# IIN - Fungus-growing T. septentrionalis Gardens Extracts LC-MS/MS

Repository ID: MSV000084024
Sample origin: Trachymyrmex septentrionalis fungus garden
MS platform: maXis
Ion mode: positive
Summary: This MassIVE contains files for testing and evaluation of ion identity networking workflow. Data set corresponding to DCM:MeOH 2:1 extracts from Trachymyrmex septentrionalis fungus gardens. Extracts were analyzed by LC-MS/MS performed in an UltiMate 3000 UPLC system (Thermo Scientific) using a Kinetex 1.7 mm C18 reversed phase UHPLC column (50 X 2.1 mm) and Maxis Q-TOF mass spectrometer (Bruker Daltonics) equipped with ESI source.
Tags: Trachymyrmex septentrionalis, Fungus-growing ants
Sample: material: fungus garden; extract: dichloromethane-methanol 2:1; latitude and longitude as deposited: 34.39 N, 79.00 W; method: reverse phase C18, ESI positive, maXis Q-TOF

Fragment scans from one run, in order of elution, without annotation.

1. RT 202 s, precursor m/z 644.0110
vs [>70%] | 602.029	644.009
s [30-70%] | 582.037	603.022
m [10-30%] | 286.965	309.951	394.961	518.004	601.946	619.984	633.012	639.970	640.982
w [<10%] | 265.943	274.934	290.993	310.987	317.909	413.917	455.953	455.981	522.009	540.027	541.992	575.958	600.933	617.973	637.968

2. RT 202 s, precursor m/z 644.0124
vs [>70%] | 644.012
s [30-70%] | 602.023
m [10-30%] | 334.934	351.944	455.985	456.113	518.018	561.997	583.030	603.043	619.965	640.001
w [<10%] | 226.973	291.940	328.173	370.958	432.836	437.972	440.988	448.890	456.167	474.010	518.970	561.006	582.010	595.140	604.057	639.952

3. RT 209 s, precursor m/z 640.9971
vs [>70%] | 602.020
m [10-30%] | 165.077	456.743	480.798	582.030	601.954	602.122	602.402	603.038
w [<10%] | 123.998	129.993	191.956	216.043	288.939	321.033	334.064	400.877	450.941	453.945	455.970	456.986	474.080	477.955	513.933	537.998	539.964	602.938	603.123

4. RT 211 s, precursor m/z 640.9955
vs [>70%] | 602.030
m [10-30%] | 603.000	631.009	638.001
w [<10%] | 205.150	242.148	247.920	253.043	299.158	394.011	499.995	513.904	538.009	582.011	583.038	592.707	599.874	600.879	601.507	601.905	601.947	602.224	603.040	604.082	619.203	619.999	622.068	637.944

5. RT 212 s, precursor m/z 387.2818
vs [>70%] | 205.131
m [10-30%] | 178.122	206.133
w [<10%] | 179.119

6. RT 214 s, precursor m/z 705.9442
vs [>70%] | 644.011
s [30-70%] | 644.082
m [10-30%] | 294.921	336.917	475.941	476.837	521.692	583.953	645.987	646.832
w [<10%] | 362.032	399.173	415.971	451.004	479.101	510.369	527.981	577.859	601.962	602.013	602.187	602.941	643.763	645.025	645.065	647.039	659.984	660.841

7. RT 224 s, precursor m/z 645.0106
vs [>70%] | 603.044	645.003
s [30-70%] | 227.931	230.808	258.105	263.105	309.991	389.104	415.139	429.127	491.849	502.834	545.232	546.799	570.870	597.377	602.077	603.108	607.031	641.092	641.578
m [10-30%] | 485.090	492.886	514.920	570.761	602.021	624.042	638.994

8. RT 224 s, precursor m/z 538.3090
vs [>70%] | 102.050	535.752
s [30-70%] | 133.110	144.069	175.082	199.094	221.128	241.150	265.136	287.109	303.044	315.018	330.948	354.890	360.950	381.051	404.252	435.000	437.187	459.139	479.229	513.857	523.260	535.912

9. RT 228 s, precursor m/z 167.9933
vs [>70%] | 135.008
s [30-70%] | 109.009	124.012	136.014
m [10-30%] | 112.001	124.036	162.013
w [<10%] | 124.074	125.968	129.935	134.016	137.019

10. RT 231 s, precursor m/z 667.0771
vs [>70%] | 621.998
m [10-30%] | 539.990	621.843	622.135	622.185	622.304	622.991	623.023
w [<10%] | 477.959	478.001	540.081	540.136	621.576	621.644	621.792	623.097	623.942

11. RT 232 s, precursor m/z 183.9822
vs [>70%] | 165.972
m [10-30%] | 121.997	138.971	164.037	166.975
w [<10%] | 102.032	107.993	122.986	141.957	166.034	167.975	173.042	182.196

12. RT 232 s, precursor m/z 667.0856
vs [>70%] | 622.036
s [30-70%] | 621.887	621.944
m [10-30%] | 623.035	623.098
w [<10%] | 416.858	540.040	540.078	622.207	622.236	622.900	622.971	623.145

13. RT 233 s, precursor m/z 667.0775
vs [>70%] | 622.011
m [10-30%] | 621.910	623.024
w [<10%] | 539.992	622.977

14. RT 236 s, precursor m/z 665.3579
vs [>70%] | 621.973	622.036
m [10-30%] | 622.989	623.042

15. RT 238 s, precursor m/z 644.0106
vs [>70%] | 602.023	644.007
m [10-30%] | 300.977	449.926	478.003	517.989	518.012	520.010	522.002	562.012	603.024	604.028	639.970
w [<10%] | 294.040	309.949	352.936	374.934	393.995	406.886	455.985	457.988	471.039	515.904	538.008	599.947	617.971	620.003	638.076

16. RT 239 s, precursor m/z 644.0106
vs [>70%] | 602.020	644.002
m [10-30%] | 455.988	603.031
w [<10%] | 123.944	140.065	189.958	248.976	257.711	270.004	295.147	352.964	459.971	483.402	489.573	500.000	522.012	531.094	540.018	542.029	563.942	577.957	582.012	599.958	603.986	619.941	637.971	641.397

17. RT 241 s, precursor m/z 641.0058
vs [>70%] | 602.026
m [10-30%] | 573.328	603.021	632.982	639.396
w [<10%] | 165.937	337.836	367.025	378.952	399.168	427.044	468.077	473.094	481.145	518.004	518.067	536.881	539.164	540.012	544.124	582.016	592.393	597.293	601.897	604.005	605.140	617.967	622.044

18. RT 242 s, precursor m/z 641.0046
vs [>70%] | 602.011
s [30-70%] | 641.000
m [10-30%] | 208.093	235.040	415.143	518.010	547.130	581.996	603.020	622.018
w [<10%] | 133.087	140.926	284.150	301.063	307.954	359.239	369.890	372.890	423.148	445.129	457.976	484.773	495.551	520.007	538.045	540.009	599.814	631.477

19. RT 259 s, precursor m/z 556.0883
vs [>70%] | 133.084
m [10-30%] | 102.053	111.079	124.078	131.071	144.075	146.092	155.093	167.089	177.131	221.137	265.150	318.204	528.890
w [<10%] | 173.073	177.107	251.073	259.162	309.189	317.224	346.969	359.020	375.201	391.177	427.216	436.972	453.181	553.249

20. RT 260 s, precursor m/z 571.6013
vs [>70%] | 177.110
s [30-70%] | 131.067
m [10-30%] | 111.073	117.089	124.081	133.085	134.083	146.093	157.089	159.104	161.067	164.107	171.020	180.134	214.909	219.104	221.151	239.142	242.977	243.152	265.155	283.169	309.172	310.178	367.142	370.129	419.209	494.204

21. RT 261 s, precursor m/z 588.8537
vs [>70%] | 133.084
s [30-70%] | 102.067	177.109	178.114	221.139	558.015	586.053
m [10-30%] | 124.081	155.096	161.057	171.025	174.071	175.091	195.112	204.073	223.160	228.068	277.094	317.862	326.854	327.201	349.133	361.206	384.447	406.947	497.207	512.011	569.329

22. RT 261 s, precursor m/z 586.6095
vs [>70%] | 133.085
s [30-70%] | 102.066	166.088	177.116	558.011
m [10-30%] | 111.079	124.080	145.045	146.098	157.088	166.985	178.998	179.025	204.136	221.117	221.145	232.136	265.165	277.054	305.151	356.774	375.178	438.228	462.838	484.833	494.283	547.992	569.294

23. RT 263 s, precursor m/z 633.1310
vs [>70%] | 133.084
s [30-70%] | 102.068	177.113
m [10-30%] | 113.058	115.082	124.080	144.070	146.088	164.107	166.093	177.088	178.108	178.788	221.143	437.233	615.371	626.380
w [<10%] | 114.060	159.111	196.089	236.061	247.136	265.158	337.186	372.227	391.283	419.233	573.954

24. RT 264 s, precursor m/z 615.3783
vs [>70%] | 133.081	177.111	221.140
s [30-70%] | 219.111
m [10-30%] | 134.087	145.089	155.101	197.075	199.093	202.043	256.927	265.163	283.098	290.927	328.159	339.047	363.825	391.248	413.281	489.945	515.784	526.299	529.287	537.279	548.347	558.034	581.315	582.324

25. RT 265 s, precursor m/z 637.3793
vs [>70%] | 133.086
s [30-70%] | 102.066	146.091	177.110	602.019
m [10-30%] | 115.078	124.079	131.072	135.103	140.066	161.118	170.020	195.117	199.126	206.148	217.106	221.144	232.123	236.064	270.800	355.771	392.954	416.720	503.298	525.010	537.053	597.046	622.015

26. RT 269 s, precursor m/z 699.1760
vs [>70%] | 133.087	177.111
s [30-70%] | 146.094
m [10-30%] | 124.076	131.067	155.101	159.100	166.089	179.117	199.123	218.097	221.138	243.130	281.166	328.120	349.195	599.568	696.461
w [<10%] | 113.060	239.142	254.148	393.216	415.259	508.672	518.659	547.034	617.675	643.989

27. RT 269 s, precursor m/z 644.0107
vs [>70%] | 602.026
m [10-30%] | 105.986	131.069	133.082	208.049	243.958	285.145	361.015	373.966	438.226	562.015	581.998	603.019	619.974	621.486	623.837
w [<10%] | 175.099	210.114	224.978	251.076	272.927	301.135	306.159	330.962	381.020	436.844	455.978	535.777

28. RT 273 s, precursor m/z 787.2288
vs [>70%] | 133.087
s [30-70%] | 177.112
m [10-30%] | 102.067	105.056	115.069	155.100	166.089	168.110	169.102	188.101	219.117	221.135	254.148	263.095	309.198	310.182	328.266	409.959	415.252	427.047	478.247	515.700	582.960	608.386	624.422	711.386	725.943	765.081

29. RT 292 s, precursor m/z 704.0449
vs [>70%] | 644.029
m [10-30%] | 133.089	178.890	223.977	240.923	319.864	342.137	394.171	402.084	458.971	478.144	481.025	502.089	580.878	598.627	602.048
w [<10%] | 506.016	518.775	548.028	581.957	582.222	601.951	602.005	620.047	622.047	644.271	644.985	645.023

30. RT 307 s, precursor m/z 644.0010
vs [>70%] | 602.013	643.999
m [10-30%] | 188.917	190.056	199.056	212.123	216.954	270.971	275.015	284.899	292.853	299.266	300.985	315.147	320.985	373.139	395.954	431.506	530.944	542.008	603.006	617.955	622.034	639.961
w [<10%] | 258.965	304.188	504.027	619.942

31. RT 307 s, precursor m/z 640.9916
vs [>70%] | 602.032
s [30-70%] | 603.038
m [10-30%] | 161.131	168.096	177.112	220.934	305.039	328.773	329.025	341.894	342.906	390.998	402.867	412.849	416.012	416.956	442.278	452.213	455.969	456.102	457.984	521.249	543.990	558.003	562.063	601.065	602.990	639.269

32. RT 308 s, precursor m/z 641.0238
vs [>70%] | 601.994	602.029
s [30-70%] | 217.099	517.984	602.090
m [10-30%] | 160.003	176.947	206.919	220.956	231.133	395.970	424.973	433.973	445.952	451.016	456.006	467.217	486.180	503.010	510.954	520.011	578.093	581.968	601.935	603.012	605.036	630.936	638.992

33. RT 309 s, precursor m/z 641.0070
vs [>70%] | 602.008	602.044
s [30-70%] | 109.073	501.161	539.999	566.286	603.005
m [10-30%] | 177.110	230.143	244.029	257.011	263.224	315.127	331.014	331.112	406.120	413.086	471.439	490.259	541.994	545.933	557.997	560.974	576.990	581.987	603.991	605.060	619.964

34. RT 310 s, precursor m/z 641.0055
vs [>70%] | 602.016
s [30-70%] | 481.294	603.024
m [10-30%] | 117.987	133.077	159.097	194.011	215.116	228.928	243.047	288.970	334.947	337.104	342.209	357.159	381.710	389.982	435.695	453.366	498.682	516.151	517.974	535.447	540.016	570.679	583.009	601.879	602.983

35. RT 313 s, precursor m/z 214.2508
vs [>70%] | 214.248
w [<10%] | 142.966	153.997

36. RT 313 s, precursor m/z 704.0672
vs [>70%] | 644.013
m [10-30%] | 99.984	133.080	194.018	284.074	285.146	315.849	403.192	469.017	526.990	643.938
w [<10%] | 199.127	301.074	372.852	389.035	414.943	424.975	445.158	500.794	538.082	553.065	557.007	585.050	602.017	617.007	643.847	645.001	662.035

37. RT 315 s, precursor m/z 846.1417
vs [>70%] | 644.018
m [10-30%] | 225.152	645.013
w [<10%] | 164.046	225.105	225.182	310.841	409.952	421.325	521.265	552.093	602.999	622.170	644.130	647.515	697.155	740.965	765.006	773.369	783.031

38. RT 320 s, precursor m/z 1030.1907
vs [>70%] | 409.169
s [30-70%] | 410.179
m [10-30%] | 265.096	427.203
w [<10%] | 219.120	274.051	303.149	340.977	348.961	409.240	409.430	410.232	410.302	425.111	425.170	501.102	579.998	612.154	622.014	622.985	625.021	641.920	669.120	719.922	772.900	804.966	855.444	887.865

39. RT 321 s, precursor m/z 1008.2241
vs [>70%] | 622.023
m [10-30%] | 159.973	208.873	296.152	554.347	623.037	697.849
w [<10%] | 301.097	332.132	401.301	409.156	458.848	553.016	618.968	621.112	621.154	621.947	622.975	624.033	643.964	813.959	852.973	890.643	914.853	928.020	949.875	992.129	1005.120

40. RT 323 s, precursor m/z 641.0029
vs [>70%] | 602.029
m [10-30%] | 116.990	133.075	233.090	301.074	359.945	371.948	393.971	437.199	485.199	491.160	528.970	539.988	552.970	601.933	603.060	612.024	616.303	637.966
w [<10%] | 321.080	356.964	476.018	525.246	546.975	548.268	577.064	603.021	622.060

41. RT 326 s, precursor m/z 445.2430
vs [>70%] | 155.070	173.078
s [30-70%] | 111.042	217.096
m [10-30%] | 119.081	127.084	129.051	156.069	164.963	176.999	217.063	218.105	219.037	243.096	255.144	256.160	291.127	328.054	340.140	345.166	356.947	401.195
w [<10%] | 101.062	175.080	193.128	211.120	281.198	343.148

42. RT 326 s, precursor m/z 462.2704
vs [>70%] | 445.228
s [30-70%] | 135.075	155.068	173.087	217.095
m [10-30%] | 101.060	111.038	111.060	112.055	117.063	119.088	129.055	156.072	186.963	202.077	211.148	221.067	263.929	273.167	317.186	345.152	345.184	345.213	346.183	407.011	431.497	444.338	446.229

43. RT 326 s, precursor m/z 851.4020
vs [>70%] | 437.197
s [30-70%] | 438.208
m [10-30%] | 221.019	296.087	357.139	433.917
w [<10%] | 142.932	214.876	310.941	316.810	390.977	439.222	450.476	457.239	480.951	521.061	543.887	586.061	621.881	622.052	623.008	645.013	659.131	685.975	724.948	729.869	747.984	770.988

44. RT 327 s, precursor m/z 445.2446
vs [>70%] | 173.079
s [30-70%] | 111.040	155.072	217.107
m [10-30%] | 101.056	106.034	113.961	115.072	129.042	129.079	146.036	189.949	193.086	229.158	243.086	244.035	255.155	260.113	285.105	289.066	292.986	339.783	341.013	341.232	359.240	371.965	385.162
w [<10%] | 383.881

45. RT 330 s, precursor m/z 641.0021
vs [>70%] | 602.019
m [10-30%] | 177.100	195.099	219.081	238.140	435.208	584.289
w [<10%] | 270.976	319.016	351.089	368.981	393.998	408.749	416.044	457.993	458.903	490.932	493.166	507.268	520.987	541.889	564.105	581.998	601.864	603.036	619.990	622.044	622.122

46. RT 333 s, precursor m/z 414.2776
vs [>70%] | 237.125	315.176
m [10-30%] | 105.054	105.074	151.028	159.081	179.102	188.142	204.936	205.007	238.129	246.126	316.176	329.951
w [<10%] | 210.134	237.213	238.276	269.090	296.143	315.121	317.128	325.069	331.222	336.774	357.266	395.340

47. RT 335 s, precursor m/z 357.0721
vs [>70%] | 190.082
s [30-70%] | 128.049	175.064	310.016
m [10-30%] | 146.058	160.073	167.992	174.057	191.090
w [<10%] | 129.064	131.072	161.080	171.957	196.854	276.032	276.183	296.202	309.020	331.232	341.211

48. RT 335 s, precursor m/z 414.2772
vs [>70%] | 237.132	315.169
m [10-30%] | 117.055	155.078	187.037	204.892	209.132	228.023	238.127	257.870	259.923	274.999	291.998	306.157	313.212	316.178	317.191	328.959	342.256	407.036
w [<10%] | 157.852	167.096	183.083	210.093	313.184	315.132	316.836	323.048

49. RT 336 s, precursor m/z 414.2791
vs [>70%] | 237.121
s [30-70%] | 315.168
m [10-30%] | 104.057	129.070	167.083	167.988	238.122	268.958	285.161	293.173	305.143	396.244	412.169
w [<10%] | 119.087	196.185	221.939	295.171	316.179	323.220	331.156	331.211	332.267	334.132

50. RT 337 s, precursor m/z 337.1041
vs [>70%] | 337.101
m [10-30%] | 105.033	149.049	180.006
w [<10%] | 105.056	107.034	116.998	119.068	119.104	134.088	149.100	160.984	167.967	179.008	182.031	198.044	199.007	208.966	212.025	212.120	215.027	215.068	250.059	250.989	257.255	267.046	269.067	320.161

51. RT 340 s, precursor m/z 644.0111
vs [>70%] | 602.035
s [30-70%] | 644.008
m [10-30%] | 117.082	151.147	395.001	476.013	517.995	586.955
w [<10%] | 149.057	158.104	191.962	225.076	238.887	276.126	284.779	307.322	321.076	351.032	372.842	474.957	483.061	498.003	540.005	542.012	585.088	611.346	617.991	622.014
